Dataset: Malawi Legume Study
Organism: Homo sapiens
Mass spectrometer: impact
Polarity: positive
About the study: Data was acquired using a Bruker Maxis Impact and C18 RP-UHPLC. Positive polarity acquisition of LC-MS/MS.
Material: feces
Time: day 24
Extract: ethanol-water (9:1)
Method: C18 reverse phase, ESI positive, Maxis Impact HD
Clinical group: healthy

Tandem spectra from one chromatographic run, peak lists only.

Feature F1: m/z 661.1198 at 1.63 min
strong (>30%): 264.019 282.027 453.062 471.073
medium (5-30%): 162.054 174.022 190.048 202.017 208.063 210.041 220.027 238.038 256.048 273.022 300.038 359.043 454.057 472.073

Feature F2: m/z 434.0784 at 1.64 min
strong (>30%): 230.042
medium (5-30%): 162.053 190.050 208.058 238.040 282.028
weak (<5%): 163.059 202.017 209.059 398.163

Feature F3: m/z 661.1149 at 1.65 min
strong (>30%): 282.027 453.060 471.073
medium (5-30%): 162.059 202.015 208.059 246.005 254.035 256.051 264.016 273.022 283.027 300.038 411.090 454.038 454.071 455.063 472.070

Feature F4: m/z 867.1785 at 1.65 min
strong (>30%): 282.026 453.063 454.063 471.070 660.118
medium (5-30%): 169.055 172.893 202.016 246.010 264.017 283.034 383.982 435.065 455.068 456.060 475.054 661.120 698.068

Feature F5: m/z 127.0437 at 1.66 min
strong (>30%): 84.961
medium (5-30%): 98.937 102.971 120.983 123.015

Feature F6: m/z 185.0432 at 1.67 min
strong (>30%): 162.032 171.040
medium (5-30%): 97.972 108.947 116.049 133.016 152.025 152.825 153.031 153.194 156.097 158.184 159.968 161.993 162.005 162.136 163.034 165.139

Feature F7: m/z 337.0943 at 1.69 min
strong (>30%): 206.117
medium (5-30%): 114.091 128.046 149.054 163.066 178.953 180.049 207.120 211.022 216.978 219.090 229.103 253.051 273.032 280.886 282.029 290.693 331.227

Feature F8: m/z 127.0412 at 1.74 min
strong (>30%): 127.038
medium (5-30%): 84.959 112.943
weak (<5%): 102.973 108.042 116.970 125.024

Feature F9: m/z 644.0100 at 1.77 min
strong (>30%): 644.011
medium (5-30%): 136.920 163.033 188.976 202.891 282.012 330.913 444.180 456.688 474.089 476.525 478.064 492.520 530.809 551.033 622.693 640.940 640.992

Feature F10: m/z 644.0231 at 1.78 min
strong (>30%): 644.016
medium (5-30%): 211.023 272.979 296.048 325.943 337.077 365.207 397.167 460.915 476.410 497.994 502.405 542.836 566.001 585.544 635.241 641.010 641.520

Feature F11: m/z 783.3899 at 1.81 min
strong (>30%): 783.385
medium (5-30%): 199.104 268.126 295.871 379.182 387.190 397.206 450.423 456.452 464.942 509.122 517.889 551.931 581.308 653.797 678.862 682.359 739.090

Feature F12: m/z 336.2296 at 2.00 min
strong (>30%): 319.194 336.225
medium (5-30%): 130.086 140.068 146.065 154.841 157.086 163.038 197.122 198.009 206.116 261.988 289.109 289.919 297.957 300.953 313.000 321.209

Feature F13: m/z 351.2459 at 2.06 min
strong (>30%): 206.118
medium (5-30%): 107.051 129.141 185.168 206.075 207.121 256.180 351.247
weak (<5%): 133.078 169.034 182.999 183.145 207.045 303.186 310.073 313.355 340.021

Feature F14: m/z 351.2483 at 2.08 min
strong (>30%): 206.118
medium (5-30%): 128.109 149.061 207.124 351.249
weak (<5%): 184.070 185.168 194.948 248.942 264.853 310.947 333.215 346.817

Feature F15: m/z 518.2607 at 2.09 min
strong (>30%): 310.174
medium (5-30%): 209.090 213.121 306.147 311.173
weak (<5%): 126.054 136.994 167.124 181.099 214.130 249.043 310.116 346.936 352.983 373.117 409.395 472.344 486.779

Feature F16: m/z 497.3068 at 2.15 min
strong (>30%): 497.313
medium (5-30%): 121.104 147.045 197.120 226.114 238.036 286.012 323.178 349.261 377.250 382.976 384.088 400.193 405.045 460.898 478.546 482.692 495.299

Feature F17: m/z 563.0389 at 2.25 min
strong (>30%): 293.016
medium (5-30%): 149.920 157.012 292.965 294.014 295.004 311.024 344.998 454.507 478.748
weak (<5%): 80.051 231.990 234.153 271.035 284.075 385.001 468.771 560.869

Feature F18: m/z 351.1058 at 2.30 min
strong (>30%): 351.107
medium (5-30%): 136.082 137.057 145.827 149.058 155.120 177.055 239.126 241.047 255.122 265.096 273.027 278.055 305.983 310.915 319.071 334.005 349.194

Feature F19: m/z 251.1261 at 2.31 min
strong (>30%): 251.129
medium (5-30%): 112.116 118.039 120.088 129.140 145.035 155.126 169.878 176.936 206.121 209.993 219.020 228.159 233.127 244.089 247.777
weak (<5%): 193.048 217.068

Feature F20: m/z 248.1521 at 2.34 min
strong (>30%): 225.091 229.201 248.152
medium (5-30%): 112.113 119.052 120.058 155.118 210.067 212.177 226.094 227.148 230.205 240.143
weak (<5%): 113.071 129.139 147.044 163.040 203.224

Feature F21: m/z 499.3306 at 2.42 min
strong (>30%): 496.301
medium (5-30%): 226.093 467.273 479.278 497.306
weak (<5%): 112.112 129.137 225.089 254.085 271.101 422.213 423.215 453.249 468.251

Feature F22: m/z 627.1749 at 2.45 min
strong (>30%): 271.048 431.101
medium (5-30%): 235.031 238.012 253.039 272.048 289.056 294.065 432.109 433.103 449.110 472.129 624.034
weak (<5%): 179.002 256.022 450.104 522.115 529.723

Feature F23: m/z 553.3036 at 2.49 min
strong (>30%): 553.303
medium (5-30%): 171.141 202.057 228.215 261.860 263.272 268.018 286.000 317.013 359.867 363.072 380.083 406.947 408.982 420.875 452.806 466.974 485.056

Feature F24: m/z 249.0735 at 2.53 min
strong (>30%): 249.072
medium (5-30%): 75.094 116.059 129.145 146.079 148.049 155.122 156.002 189.142 190.006 198.052 202.084 209.059 225.088 230.225 237.065 239.138 247.146

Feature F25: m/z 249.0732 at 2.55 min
strong (>30%): 249.071
medium (5-30%): 84.960 112.113 120.054 155.118 167.071 181.999 189.049 225.057 226.102 227.019 228.081 230.203 232.004 233.075 237.084 239.131 247.145

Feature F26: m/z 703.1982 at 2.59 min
strong (>30%): 162.056 703.200
medium (5-30%): 127.040 128.048 163.058 180.079 190.049 208.062 252.785 280.087 318.002 336.103 350.088 352.106 357.097 422.730 591.051 644.012

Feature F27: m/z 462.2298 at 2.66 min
strong (>30%): 462.236
medium (5-30%): 227.173
weak (<5%): 137.083 183.137 190.049 215.063 235.068 259.107 303.046 312.021 320.869 326.839 394.961 414.101 415.217 423.102 427.113 434.900

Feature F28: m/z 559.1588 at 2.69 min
strong (>30%): 118.088 162.053 190.052 208.063 352.103
medium (5-30%): 118.072 163.058 173.042 228.065 349.224 352.217 381.935 405.011 476.996 552.312 556.310 557.319 559.163

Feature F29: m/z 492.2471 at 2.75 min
strong (>30%): 492.248
medium (5-30%): 86.098 147.032 180.031 187.170 234.167 256.098 312.136 337.122 350.133 397.067 411.186 430.857 431.022 460.075 472.520 484.826 490.241

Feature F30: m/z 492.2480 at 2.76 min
strong (>30%): 492.250
medium (5-30%): 119.048 132.085 141.078 148.064 213.099 235.142 253.041 274.039 277.112 307.132 322.888 359.707 381.084 452.279 466.730 489.102 489.919
